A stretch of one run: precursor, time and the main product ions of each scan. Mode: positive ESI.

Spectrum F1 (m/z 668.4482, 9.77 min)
# m/e,INTENSITY
87.0442,1.7
89.0585,1.7
99.0802,1.7
108.0837,2.0
117.0905,4.7
123.0406,4.1
133.0845,1.6
137.0554,2.7
157.1197,2.2
175.1309,4.8
179.1043,1.6
181.0818,2.7
193.0830,2.0
195.0975,2.1
197.0769,2.2
209.0769,1.6
221.1147,1.5
223.0929,2.0
233.1740,1.5
235.1287,1.7
237.1069,2.5
255.1165,2.0
311.1444,1.5
329.1555,3.2
361.2144,2.0
365.1873,1.6
377.2139,1.6
389.2437,1.5
435.2526,1.9
447.2880,2.0
505.3272,1.5
563.3783,1.8
665.4382,1.5
668.4413,100.0

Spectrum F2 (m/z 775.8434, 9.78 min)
# m/e,INTENSITY
87.0433,1.1
89.0588,1.0
99.0796,1.2
115.0751,1.1
117.0900,2.3
123.0414,1.8
123.0789,0.7
133.0847,1.8
137.0571,1.3
157.1209,0.8
175.1311,1.2
177.1111,1.0
181.0829,0.7
193.0832,0.7
195.0999,0.8
197.0777,1.2
223.0916,0.7
233.1720,0.8
253.0999,0.7
255.1187,1.3
285.1313,0.7
295.1519,0.8
311.1446,0.8
329.1588,0.7
385.1829,0.7
396.2351,0.7
425.2574,0.8
461.2787,0.8
483.3013,0.7
505.3186,0.7
570.3578,0.7
695.4463,0.7
767.5057,0.7
773.3886,0.7
773.5796,0.9
775.8420,100.0

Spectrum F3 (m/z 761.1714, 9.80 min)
# m/e,INTENSITY
89.0592,1.0
99.0803,0.9
115.0751,1.4
117.0915,1.9
123.0412,2.3
133.0857,1.8
137.0577,0.8
157.1207,1.5
175.1316,1.2
177.1121,0.7
181.0848,0.9
195.0977,0.8
197.0784,1.0
209.0771,0.7
251.1266,0.7
255.1180,1.2
283.1140,0.6
367.2162,0.7
385.1825,1.3
403.1951,0.9
410.2503,0.6
417.2596,0.7
461.2819,0.7
497.3117,0.7
651.4330,0.6
725.4584,0.8
759.4926,1.1
759.5678,0.7
759.6021,0.7
761.1695,100.0

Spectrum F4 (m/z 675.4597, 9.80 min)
# m/e,INTENSITY
81.0315,37.2
99.0800,46.4
115.0743,49.8
117.0898,98.3
123.0409,100.0
133.0855,50.5
157.1017,47.0
157.1221,54.2
175.1319,77.6
181.0835,65.4
197.0766,70.6
211.0935,40.0
233.1738,38.7
313.1965,39.5
319.1747,41.3
329.1554,51.5
371.2373,38.3
374.2284,51.9
377.2162,58.3
380.2423,50.6
389.2506,84.3
403.2480,82.2
409.2620,62.9
432.2712,84.9
447.2931,92.8
461.2880,71.4
461.7929,42.0
490.3121,48.3
496.3260,41.8
505.3331,59.5
519.3348,56.9
548.3517,45.3
548.8491,37.4
563.3755,42.3
621.4144,54.2
673.5394,43.4

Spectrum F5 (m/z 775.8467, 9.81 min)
# m/e,INTENSITY
87.0445,1.0
89.0600,1.3
99.0798,1.4
115.0747,1.2
117.0904,2.6
123.0404,2.2
133.0853,1.8
137.0566,1.2
157.1200,1.1
175.1326,1.3
177.1104,1.2
181.0809,1.1
195.0986,1.3
197.0777,1.3
209.0771,1.5
233.1746,1.0
255.1157,0.7
267.1201,0.9
311.1445,0.7
329.1603,0.8
385.1823,1.0
403.1948,1.1
431.2785,0.8
447.2964,1.0
491.3036,0.8
607.3834,0.7
621.4221,0.8
737.4921,0.7
746.5009,1.0
761.1592,0.9
772.4765,0.9
773.3878,0.8
773.5925,1.2
775.8448,100.0

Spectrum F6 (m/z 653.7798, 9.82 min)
# m/e,INTENSITY
87.0460,2.5
89.0608,2.0
99.0810,1.9
108.0857,3.0
115.0750,2.3
117.0905,5.6
123.0419,4.7
133.0856,2.0
137.0585,2.1
137.1054,1.7
175.1336,5.0
179.1049,1.8
181.0826,2.4
193.0826,1.8
197.0779,3.0
209.0793,2.1
237.1088,2.3
295.1517,1.8
329.1572,3.0
389.2511,3.1
391.2353,2.2
405.2469,1.6
419.2627,1.5
446.2809,1.6
447.2953,2.5
449.2729,2.7
463.2890,1.5
505.3298,2.0
563.3714,2.3
565.3541,1.6
651.4187,1.5
653.7734,100.0

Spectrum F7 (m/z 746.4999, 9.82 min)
# m/e,INTENSITY
87.0438,0.8
89.0611,0.9
99.0803,1.3
115.0742,1.1
117.0913,2.0
123.0423,2.0
133.0861,1.9
137.0571,0.9
157.1213,1.1
175.1324,1.8
177.1130,1.0
181.0847,1.2
195.0991,1.2
197.0790,1.5
211.0930,0.9
223.0921,1.0
233.1749,0.8
251.1263,0.8
255.1209,1.1
329.1560,0.9
369.1891,0.8
381.1877,0.8
385.1838,0.9
439.2757,0.8
443.2238,0.7
475.3033,1.0
477.3022,0.8
692.4568,0.7
709.4713,0.8
743.6161,0.7
746.4971,100.0

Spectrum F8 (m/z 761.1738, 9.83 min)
# m/e,INTENSITY
87.0451,0.7
99.0795,1.2
115.0750,0.8
117.0910,2.3
123.0416,1.7
123.0812,0.7
133.0871,1.2
137.0571,0.9
144.0759,0.7
157.1221,0.8
175.1323,1.6
177.1156,0.9
181.0836,0.8
193.0838,0.8
195.0995,1.3
197.0799,1.4
233.1754,1.1
237.1087,0.8
255.1185,1.4
325.1642,0.7
329.1544,1.0
403.1933,0.9
433.2629,0.9
447.2863,0.9
505.3347,0.7
665.4299,0.9
711.4608,0.7
737.4983,0.8
746.4983,0.7
759.5875,1.1
759.6473,0.6
761.1724,100.0

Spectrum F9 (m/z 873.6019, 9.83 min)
# m/e,INTENSITY
99.0813,0.7
115.0749,0.7
117.0906,1.8
123.0412,0.6
157.1031,0.8
157.1207,0.8
175.1333,1.7
186.1236,1.1
215.1450,1.1
233.1754,1.3
331.2115,0.5
389.2522,1.6
447.2946,1.9
505.3331,1.8
563.3757,2.1
564.3813,0.5
621.4180,2.1
622.4217,0.7
679.4612,1.9
680.4600,0.7
737.5033,1.9
738.5062,0.7
795.5422,1.1
796.5488,0.6
853.5822,0.9
869.5680,0.9
869.9026,0.6
873.6023,100.0

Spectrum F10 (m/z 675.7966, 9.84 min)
# m/e,INTENSITY
117.0911,33.3
123.0416,100.0
137.0568,40.6
175.1334,60.4
181.0832,51.0
183.0630,34.4
193.0845,35.7
195.1001,42.8
197.0786,65.3
209.0772,52.2
237.1096,40.5
251.1268,30.9
253.1053,36.4
255.1209,56.6
313.1647,34.2
319.1747,37.2
329.1588,51.0
345.1501,47.3
374.2307,40.2
389.2521,58.9
403.2488,34.8
409.2659,37.0
432.2676,53.3
447.2925,55.5
461.2887,39.1
490.3151,53.7
496.3288,31.1
505.3372,74.1
519.3325,43.7
519.8351,35.6
563.3802,39.2
577.3710,31.2
621.4193,32.5
653.7751,34.4
673.4470,36.2
673.5381,50.6

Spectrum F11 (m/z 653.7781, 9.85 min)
# m/e,INTENSITY
81.0310,1.1
87.0452,1.4
99.0812,1.4
108.0856,1.0
115.0752,1.2
117.0915,3.9
123.0418,2.3
137.0568,1.0
157.1202,1.0
175.1334,1.8
181.0836,1.5
183.0638,0.9
195.0984,1.6
197.0803,1.1
209.0790,1.5
233.1746,1.2
255.1199,1.1
313.1937,1.0
329.1583,1.3
331.2113,1.0
389.2537,2.1
391.2339,1.1
433.2806,1.0
446.2881,1.3
447.2950,2.3
449.2751,1.3
475.3094,1.3
504.3271,1.0
505.3405,1.2
563.3816,1.7
621.4161,1.8
653.7743,100.0

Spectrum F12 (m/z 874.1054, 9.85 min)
# m/e,INTENSITY
117.0914,1.3
157.1219,0.8
175.1330,1.0
186.1246,0.7
233.1766,1.0
331.2115,0.6
389.2535,1.6
447.2946,1.8
505.3357,1.7
563.3782,1.5
621.4172,1.9
622.4207,0.8
679.4614,1.5
680.4661,1.0
737.5010,1.4
738.5031,0.7
795.5433,1.1
796.5491,0.6
824.2120,1.0
853.5797,0.9
872.5956,3.4
874.1068,100.0

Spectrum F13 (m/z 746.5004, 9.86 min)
# m/e,INTENSITY
87.0437,1.2
89.0594,1.1
99.0828,0.8
115.0764,0.7
117.0910,1.2
123.0422,1.4
133.0864,1.1
137.0578,1.0
175.1327,1.8
177.1124,0.7
181.0837,0.9
195.0996,0.8
197.0778,0.7
209.0784,0.8
233.1767,0.9
237.1121,1.1
255.1214,1.0
311.1481,0.6
325.1601,0.9
329.1572,0.8
385.1864,0.8
387.1993,0.9
447.2964,1.0
461.2896,0.6
505.3260,0.9
563.3713,0.7
679.4584,0.7
683.4213,0.8
731.8195,0.6
737.4996,0.6
741.4626,0.6
743.5773,0.7
743.6187,0.8
746.4992,100.0

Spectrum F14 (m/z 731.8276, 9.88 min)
# m/e,INTENSITY
99.0805,0.8
115.0760,1.5
117.0918,1.9
123.0410,1.6
133.0869,0.9
137.0577,0.9
157.1237,0.9
175.1344,1.1
177.1146,0.8
181.0837,0.7
186.1248,0.6
193.0832,0.6
197.0783,1.0
223.0953,0.6
233.1759,0.9
237.1102,0.9
255.1227,0.6
295.1528,0.6
313.1973,0.6
329.1625,0.9
349.1814,0.8
387.2020,0.6
389.2435,0.6
425.2215,0.6
432.2713,0.6
447.2911,1.0
491.3210,0.6
505.3339,0.7
512.3418,0.6
563.3717,0.8
567.3431,0.5
679.4586,0.7
697.4416,0.7
729.5864,0.7
731.8258,100.0

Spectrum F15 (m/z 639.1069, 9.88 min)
# m/e,INTENSITY
99.0831,1.4
108.0864,2.2
115.0757,1.8
117.0921,2.8
123.0426,3.9
137.0573,1.8
157.1236,1.7
175.1341,1.5
179.1057,1.2
181.0832,1.7
195.1005,1.0
197.0802,2.2
209.0803,1.4
211.0951,1.0
221.1153,1.2
233.1757,1.5
237.1116,1.0
295.1522,1.2
323.1482,1.2
329.1574,1.9
331.2082,1.2
341.1604,1.3
389.2490,1.7
405.2489,1.1
419.2654,1.5
424.2781,1.1
447.2953,3.3
453.2956,1.4
505.3348,1.6
563.3817,1.3
564.3818,1.1
621.4216,2.2
635.6691,3.0
635.9215,1.2
637.4102,1.2
639.1000,100.0

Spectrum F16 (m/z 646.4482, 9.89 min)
# m/e,INTENSITY
117.0922,38.1
123.0425,62.5
123.0815,30.3
133.0876,30.0
137.0579,44.0
157.1019,36.8
175.1335,43.8
181.0838,51.0
183.0652,28.3
195.0993,44.3
197.0796,61.0
209.0782,43.2
211.0961,34.6
255.1210,57.4
313.1981,38.5
325.1638,28.8
329.1588,74.8
345.1539,28.7
347.2020,31.7
371.2426,28.3
389.2547,52.6
405.2480,40.3
409.2686,30.4
417.2680,55.8
438.2940,29.1
438.7892,29.4
446.2870,60.6
446.7896,32.5
447.2949,54.2
475.3085,53.2
504.3275,34.9
505.3408,53.3
533.3461,29.3
563.3821,37.3
643.5324,100.0
644.5338,49.3

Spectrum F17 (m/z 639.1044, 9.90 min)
# m/e,INTENSITY
81.0323,0.9
99.0815,0.9
115.0776,0.9
117.0925,2.6
123.0431,2.8
137.0591,1.8
157.1250,0.9
163.0748,0.9
179.0683,1.1
181.0859,2.0
193.0858,1.3
197.0791,1.1
209.0801,1.0
221.1145,1.1
223.0956,0.9
237.1129,1.2
255.1245,1.2
271.1187,1.1
329.1599,1.2
380.2456,1.0
389.2570,1.7
395.2595,1.0
419.2656,1.1
424.2731,1.6
438.2870,1.2
447.2952,2.5
453.2931,1.1
505.3415,1.6
511.3406,1.1
563.3810,1.4
621.4249,1.7
635.4158,1.1
635.6735,1.2
637.3179,1.0
639.1023,100.0

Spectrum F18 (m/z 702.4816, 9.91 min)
# m/e,INTENSITY
87.0448,1.9
99.0824,1.1
108.0855,1.4
115.0756,2.4
117.0918,2.9
123.0433,2.6
133.0864,1.2
137.0583,1.5
157.1208,1.5
175.1349,3.2
181.0847,1.3
193.0849,1.1
195.1011,1.6
197.0803,2.1
209.0799,1.8
221.1148,1.1
223.0950,1.1
233.1765,1.3
237.1105,1.1
255.1232,1.3
267.1252,1.2
295.1544,1.1
323.1499,1.3
325.1672,1.1
329.1587,1.7
399.2040,1.0
405.2494,1.2
435.2592,1.2
447.2997,1.4
504.3330,1.0
505.3354,1.1
695.4630,1.1
699.5543,1.4
700.7029,1.4
702.4768,100.0

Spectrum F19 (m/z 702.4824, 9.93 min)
# m/e,INTENSITY
87.0455,1.5
99.0819,1.8
108.0874,1.5
115.0775,1.3
117.0929,3.2
123.0427,2.4
133.0866,1.2
137.0600,1.0
157.1249,1.3
175.1357,2.2
181.0856,1.8
193.0866,0.9
195.1015,1.0
197.0801,1.7
209.0802,1.1
233.1759,1.4
253.1037,0.9
255.1222,1.7
311.1485,0.9
329.1623,1.2
341.1614,0.9
385.1895,1.0
389.2556,1.7
417.2704,1.0
435.2620,0.8
446.2866,1.0
447.2984,1.4
479.2880,1.0
505.3446,1.3
549.3697,0.8
563.3845,0.9
595.3729,0.9
699.5574,1.1
700.7020,1.5
702.4787,100.0

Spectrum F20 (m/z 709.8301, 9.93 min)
# m/e,INTENSITY
89.0608,52.2
99.0816,56.0
115.0767,47.8
117.0926,82.7
123.0435,74.2
133.0870,64.1
137.0599,47.9
157.1227,54.2
173.1008,39.8
175.1347,73.1
181.0871,65.3
197.0822,43.8
209.0830,38.3
233.1775,50.7
305.1603,37.9
329.1581,54.5
363.2055,69.3
367.2191,43.3
389.2544,39.5
396.2469,62.0
409.2733,77.3
425.2647,100.0
425.7683,40.5
433.2871,39.8
438.2999,41.8
447.2965,51.4
454.2870,71.4
461.2953,39.0
483.3080,54.0
505.3372,60.9
512.3323,51.0
541.3560,43.2
563.3849,62.5
621.4260,42.1
653.4349,37.2
679.4697,37.4

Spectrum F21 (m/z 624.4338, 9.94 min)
# m/e,INTENSITY
123.0433,1.1
331.9587,1.2
351.9660,1.1
393.9771,2.2
413.9836,1.4
415.9777,1.3
455.9919,2.1
476.0023,2.4
477.9944,4.0
540.0135,10.5
541.0146,1.2
558.0247,2.9
622.0363,100.0
624.4290,16.9

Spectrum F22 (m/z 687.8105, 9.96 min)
# m/e,INTENSITY
87.0458,1.9
99.0817,2.3
108.0867,1.1
115.0774,1.3
117.0926,3.9
123.0438,3.6
133.0880,1.1
137.0611,1.5
157.1256,1.5
175.1350,3.0
181.0869,2.5
193.0871,1.3
195.1032,1.5
197.0817,1.6
209.0825,1.2
221.1198,1.2
223.0983,1.2
233.1792,1.5
237.1119,1.3
255.1247,1.6
267.1212,1.1
311.1486,1.2
329.1622,2.6
341.1618,1.1
381.2428,1.1
385.1894,1.2
389.2575,1.6
447.2965,1.9
493.3035,1.4
505.3456,1.2
563.3853,1.5
651.4395,1.1
679.4696,1.3
685.4448,1.4
685.5834,3.8
687.8057,100.0

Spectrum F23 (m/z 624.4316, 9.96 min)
# m/e,INTENSITY
331.9594,1.7
393.9766,2.3
413.9829,1.6
415.9804,1.1
455.9948,1.8
476.0015,2.4
477.9977,3.8
540.0150,11.4
541.0183,1.4
558.0268,3.7
622.0386,100.0
624.4305,22.8

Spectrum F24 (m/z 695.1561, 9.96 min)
# m/e,INTENSITY
87.0452,18.1
117.0930,59.4
123.0439,31.0
133.0877,24.0
151.0875,21.1
175.1356,40.7
197.0804,28.8
209.0817,26.0
233.1784,27.1
313.2039,22.5
319.1782,19.2
329.1626,19.7
331.2134,19.8
374.2312,21.9
377.2198,33.6
389.2579,33.3
403.2535,37.6
409.2726,18.1
410.2612,17.3
432.2778,42.5
435.2651,21.1
438.2951,19.3
439.2881,18.3
447.3016,41.6
461.2984,42.1
490.3173,34.1
505.3395,31.8
519.3398,22.5
519.8436,20.8
548.3610,21.0
548.8622,19.7
563.3857,19.4
621.4307,19.6
667.4346,20.7
679.4713,18.3
693.4590,100.0

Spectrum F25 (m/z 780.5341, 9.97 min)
# m/e,INTENSITY
89.0612,0.7
99.0817,1.1
115.0767,1.0
117.0935,2.1
123.0436,1.3
133.0873,1.6
157.1243,1.5
175.1361,1.2
177.1139,1.0
181.0869,0.9
195.1047,0.6
197.0817,0.9
237.1131,0.7
255.1247,0.9
349.1848,0.7
381.2398,0.6
387.2025,0.6
399.2070,0.6
461.3005,0.8
504.3287,0.7
563.3699,0.8
697.4473,0.6
726.4823,0.6
731.8244,0.6
739.4895,0.7
767.5330,0.7
780.5309,100.0

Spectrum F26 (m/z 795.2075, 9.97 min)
# m/e,INTENSITY
87.0458,0.7
89.0622,1.0
99.0825,1.7
115.0777,1.1
117.0924,1.8
123.0431,1.4
133.0882,0.6
137.0607,1.3
157.1247,0.8
175.1355,1.2
177.1148,0.8
193.0866,0.8
197.0806,0.8
209.0807,0.7
211.0944,0.8
255.1234,0.8
267.1255,0.9
269.1401,0.8
271.1255,0.7
295.1551,0.7
329.1610,0.8
389.2569,0.8
403.1994,0.8
411.2545,0.7
438.2944,0.9
447.2981,0.9
467.3140,1.5
496.3416,0.7
505.3391,0.8
519.3301,0.7
554.8749,0.7
709.4824,0.8
737.5107,1.0
780.5309,1.0
793.5619,0.7
795.2072,100.0

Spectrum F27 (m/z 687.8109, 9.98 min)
# m/e,INTENSITY
81.0331,0.9
87.0464,1.1
99.0830,0.9
108.0872,1.0
115.0775,1.3
117.0935,2.5
123.0445,1.5
133.0882,0.9
137.0606,1.0
157.1055,0.9
157.1249,1.1
175.1367,1.1
181.0866,1.3
186.1261,0.9
195.1027,1.0
197.0808,0.9
209.0841,1.4
237.1136,0.9
255.1257,1.3
313.2078,0.9
329.1624,1.8
381.2449,0.8
385.1895,0.9
389.2557,1.5
391.2319,0.8
410.2701,0.9
439.2832,0.8
447.2999,2.0
505.3438,1.2
563.3893,1.2
621.4290,1.1
679.4680,1.1
681.4572,0.9
685.4449,0.9
685.5790,1.9
687.8082,100.0

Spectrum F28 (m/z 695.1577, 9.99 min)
# m/e,INTENSITY
115.0780,26.2
117.0935,72.1
123.0436,28.5
133.0888,30.5
151.0869,29.6
157.1244,34.2
175.1357,39.4
181.0879,24.2
186.1276,24.0
209.0817,35.6
211.0981,26.7
233.1787,26.5
313.2014,26.7
371.2472,25.0
374.2344,35.4
377.2198,44.0
380.2535,27.0
389.2580,40.9
403.2559,48.4
409.2747,48.9
432.2776,46.5
435.2672,24.6
438.2952,48.3
447.3008,56.6
461.3013,42.9
467.3174,32.0
490.3182,60.9
505.3434,44.0
519.3390,47.0
519.8436,26.5
563.3866,31.3
577.3836,24.4
609.3983,27.2
621.4297,31.8
679.4679,28.2
693.4623,100.0

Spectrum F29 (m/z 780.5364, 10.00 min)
# m/e,INTENSITY
89.0626,1.0
99.0819,0.8
115.0773,1.0
117.0935,1.5
123.0438,1.1
133.0888,1.1
137.0606,0.8
151.0877,0.6
157.1245,1.0
175.1359,1.5
177.1154,0.6
181.0862,0.8
195.1030,0.6
197.0824,1.0
209.0840,0.8
211.0988,0.6
255.1248,0.8
267.1259,0.6
381.2397,0.5
415.2060,0.6
432.2768,0.6
491.3270,0.5
505.3324,0.6
519.3250,0.6
526.3513,0.6
593.3961,0.6
607.4106,0.5
665.4541,0.7
739.4947,0.6
766.1943,0.6
780.5341,100.0

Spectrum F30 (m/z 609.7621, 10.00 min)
# m/e,INTENSITY
115.0778,1.2
117.0928,1.9
123.0437,3.3
137.0593,1.4
175.1344,1.4
181.0863,1.9
193.0875,1.2
195.1030,1.1
197.0816,1.4
209.0820,1.1
211.0997,1.1
223.1024,1.0
235.1329,1.2
237.1157,1.6
251.1284,1.1
293.1472,0.9
307.1579,1.1
313.1730,1.0
329.1636,1.7
371.2469,1.5
380.2543,1.0
389.2576,2.3
409.2725,1.6
438.2956,1.2
447.3023,3.1
467.3202,1.2
505.3414,2.4
563.3850,1.9
607.3423,1.0
607.4005,1.0
609.7570,100.0

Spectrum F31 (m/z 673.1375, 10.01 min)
# m/e,INTENSITY
81.0331,1.0
87.0468,1.3
89.0619,1.1
99.0821,1.8
115.0778,1.9
117.0931,3.6
123.0442,3.1
137.0592,1.5
157.1251,2.4
175.1356,1.5
181.0877,1.6
193.0876,1.5
197.0817,1.6
237.1148,1.1
313.1666,1.2
329.1620,2.2
388.2524,1.5
389.2580,1.4
405.2528,1.2
409.2718,1.1
447.3022,2.9
463.3019,1.1
475.3118,1.1
505.3450,1.9
563.3901,1.5
621.4293,1.2
671.4495,9.4
671.5792,2.1
673.1338,100.0

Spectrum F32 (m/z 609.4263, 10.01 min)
# m/e,INTENSITY
117.0951,1.3
123.0440,3.1
123.0827,1.0
137.0609,1.5
175.1353,1.3
181.0865,1.7
183.0664,0.9
195.1039,1.3
197.0840,1.7
209.0819,1.0
223.0977,1.1
235.1320,0.8
237.1157,1.1
251.1310,0.8
271.1212,0.8
295.1562,1.1
307.1547,0.9
329.1612,1.1
331.2191,0.8
371.2452,1.1
389.2605,2.8
409.2719,1.0
438.3010,1.4
438.7952,0.8
447.3018,2.5
467.3193,1.1
505.3480,1.9
563.3888,1.9
607.4078,0.8
609.4242,100.0

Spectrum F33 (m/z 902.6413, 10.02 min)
# m/e,INTENSITY
99.0829,0.7
117.0931,1.4
157.1066,0.8
157.1250,0.8
175.1355,1.1
186.1277,1.1
215.1513,0.7
233.1804,0.6
331.2166,0.6
389.2607,1.3
447.3021,1.3
505.3470,1.7
506.3479,0.6
563.3879,2.0
564.3908,0.7
621.4340,1.9
622.4300,0.6
679.4764,1.8
737.5184,1.6
738.5189,0.7
795.5631,1.4
796.5628,0.5
843.5754,1.0
843.9094,1.3
844.2446,1.4
844.5756,0.5
853.6058,1.0
902.6413,100.0

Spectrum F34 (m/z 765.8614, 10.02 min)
# m/e,INTENSITY
81.0334,0.5
87.0455,0.6
89.0620,0.9
99.0824,0.9
115.0774,0.9
117.0926,2.0
123.0447,1.1
133.0897,0.8
157.1256,1.0
175.1366,1.5
177.1159,0.8
193.0887,0.5
211.0983,0.7
233.1782,0.5
251.1309,0.6
255.1298,0.7
295.1564,0.7
329.1650,0.7
387.2097,0.5
388.2523,0.5
389.2543,0.7
391.2384,0.6
447.2941,0.6
468.3072,0.6
563.3809,0.6
695.4664,0.6
711.4703,0.5
737.5087,0.7
750.8528,0.7
763.0067,0.6
763.2574,1.0
763.3920,0.5
763.5121,1.1
765.8599,100.0

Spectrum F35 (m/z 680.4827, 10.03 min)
# m/e,INTENSITY
115.0784,49.1
117.0934,100.0
123.0434,71.4
157.1258,54.0
175.1370,76.8
181.0856,49.0
195.1024,49.7
197.0814,47.8
329.1646,47.6
333.1939,49.3
351.2289,46.6
380.2519,46.8
381.2460,63.1
389.2597,74.0
391.2384,61.5
409.2723,87.6
410.2670,49.0
410.7671,46.8
438.2931,46.7
439.2853,77.4
447.3004,94.1
449.2811,61.2
467.3176,44.0
468.3089,94.3
493.2624,49.2
497.3308,66.2
505.3420,60.6
511.2715,50.2
526.3494,70.4
549.3257,46.8
563.3880,56.2
584.3958,45.9
605.3923,82.4
623.4073,59.8
661.4541,72.7
678.4581,45.8

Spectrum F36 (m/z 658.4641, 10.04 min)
# m/e,INTENSITY
87.0459,1.8
108.0881,1.9
115.0776,3.5
117.0933,4.4
123.0439,5.2
137.0601,2.2
157.1250,2.2
175.1363,3.6
181.0865,1.6
193.0878,1.5
195.1035,2.1
197.0809,2.7
209.0820,2.9
211.0983,1.9
233.1781,1.7
237.1143,2.2
251.1301,1.8
255.1251,1.9
295.1572,1.4
329.1635,2.9
341.1672,1.5
389.2602,1.6
419.2732,1.8
447.3051,3.2
467.3142,1.6
482.3216,1.5
505.3466,1.9
563.3854,1.6
621.4279,2.0
656.4301,2.8
658.4590,100.0

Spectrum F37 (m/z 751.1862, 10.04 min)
# m/e,INTENSITY
87.0456,0.6
89.0622,0.6
99.0823,1.3
115.0779,1.0
117.0935,1.4
123.0436,1.0
133.0880,0.9
137.0593,0.8
157.1264,0.8
173.1017,0.6
175.1348,1.0
177.1167,0.7
195.1045,0.6
197.0851,0.6
209.0796,0.6
211.0992,0.6
233.1812,0.6
255.1245,0.6
329.1649,0.5
389.2545,0.8
395.2632,0.6
403.2551,0.8
410.2608,0.6
439.2880,0.7
468.3104,0.5
477.3106,0.6
505.3374,0.8
563.3820,0.6
621.4265,0.6
679.4637,0.6
681.4573,0.5
736.5100,0.6
749.5218,0.6
751.1848,100.0

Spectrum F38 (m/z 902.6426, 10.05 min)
# m/e,INTENSITY
99.0824,0.6
117.0938,1.1
157.1048,0.8
157.1246,0.7
175.1360,1.2
186.1265,0.6
197.0830,0.5
233.1758,0.5
331.2170,0.7
389.2603,1.3
447.3014,1.9
505.3459,1.6
506.3483,0.5
563.3900,1.5
564.3876,0.5
621.4323,1.8
622.4348,0.8
679.4774,1.7
680.4760,0.9
737.5173,1.4
738.5178,0.7
795.5560,1.3
796.5713,0.6
843.5785,1.8
843.9114,2.6
844.2442,2.4
844.5851,1.5
844.9140,0.5
853.6076,0.7
902.6415,100.0

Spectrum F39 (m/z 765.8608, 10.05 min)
# m/e,INTENSITY
87.0460,0.8
99.0829,0.9
115.0777,1.1
117.0936,1.8
123.0443,1.0
133.0889,1.1
137.0598,0.8
157.1252,0.6
166.0930,0.6
175.1363,1.0
177.1183,0.7
181.0866,0.8
197.0819,0.6
233.1797,0.8
255.1251,0.7
329.1656,0.8
387.2057,0.6
389.2605,0.9
393.2167,0.8
411.2530,0.6
447.3015,1.3
469.3005,0.6
476.3082,0.7
498.3196,0.7
505.3405,0.9
527.3424,0.9
563.3844,0.9
585.3869,0.6
614.4075,0.6
621.4279,0.8
736.5083,0.7
737.5206,1.1
751.1858,0.6
763.5122,0.6
765.8605,100.0

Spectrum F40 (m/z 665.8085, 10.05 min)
# m/e,INTENSITY
115.0786,40.3
117.0940,100.0
123.0444,67.6
137.0603,60.4
175.1370,61.4
181.0874,70.9
197.0818,48.8
233.1804,41.5
237.1157,49.2
255.1256,36.5
329.1631,41.3
359.2319,45.2
380.2533,56.7
388.2526,77.1
388.7511,38.8
389.2596,97.0
405.2530,66.8
409.2741,60.3
417.2715,85.7
417.7736,48.8
438.2978,59.1
438.8001,37.9
445.2854,39.0
446.2937,54.8
446.7970,42.9
447.3029,86.7
463.2990,40.8
467.3174,46.5
475.3156,91.0
496.3409,45.7
504.3366,67.8
505.3476,64.4
533.3533,54.8
562.3809,35.7
563.3898,58.5
621.4292,68.3

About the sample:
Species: Mus musculus
Mass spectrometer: maXis
Preparation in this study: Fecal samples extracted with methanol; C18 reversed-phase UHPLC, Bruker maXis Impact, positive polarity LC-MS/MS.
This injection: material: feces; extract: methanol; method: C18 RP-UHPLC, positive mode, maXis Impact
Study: SEED Mouse Fecal
Accession: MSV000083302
